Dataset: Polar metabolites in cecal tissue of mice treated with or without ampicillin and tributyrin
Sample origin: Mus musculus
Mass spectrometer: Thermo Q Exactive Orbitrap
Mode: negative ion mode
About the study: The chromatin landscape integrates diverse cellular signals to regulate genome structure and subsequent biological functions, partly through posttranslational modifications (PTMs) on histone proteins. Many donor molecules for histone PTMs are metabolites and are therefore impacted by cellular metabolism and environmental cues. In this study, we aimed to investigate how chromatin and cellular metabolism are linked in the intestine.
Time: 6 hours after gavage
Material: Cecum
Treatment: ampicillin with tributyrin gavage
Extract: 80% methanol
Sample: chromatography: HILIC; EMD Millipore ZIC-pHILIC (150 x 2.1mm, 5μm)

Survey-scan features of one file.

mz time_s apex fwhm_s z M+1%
493.316 291 6.3e4 9 - -
533.167 291 6.0e4 11 - -
649.395 291 5.9e4 13 - -
651.410 291 5.8e4 11 - -
650.403 291 5.6e4 9 - -
703.327 291 5.5e4 7 - -
342.088 292 4.0e5 11 1 16
401.164 292 3.7e5 9 1 27
270.125 292 2.8e5 7 1 18
236.093 292 2.4e5 9 - -
343.213 292 1.7e5 9 - -
233.039 292 1.3e5 9 - -
187.089 292 1.3e5 7 - -
369.228 292 1.3e5 9 - -
135.045 292 1.3e5 11 - -
113.036 292 1.2e5 11 - -
391.179 292 9.1e4 9 - -
322.123 292 8.9e4 9 - -
314.115 292 8.8e4 7 - -
373.169 292 7.5e4 7 - -
114.038 292 7.4e4 9 - -
206.082 292 7.0e4 9 - -
285.126 292 5.7e4 9 - -
621.305 293 4.5e5 9 1 30
643.289 293 4.4e5 11 1 27
598.308 293 4.2e5 9 - -
496.305 293 3.1e5 9 1 25
513.289 293 2.0e5 9 - -
621.365 293 1.8e5 11 1 49
664.420 293 1.3e5 7 - -
601.327 293 1.1e5 13 - -
467.214 293 1.1e5 9 - -
468.273 293 8.1e4 9 - -
507.224 293 7.8e4 11 - -
647.320 293 7.6e4 9 - -
782.498 293 6.9e4 9 - -
744.519 293 6.7e4 11 - -
521.203 293 6.0e4 7 - -
296.082 294 1.1e5 7 - -
257.078 294 1.1e5 9 - -
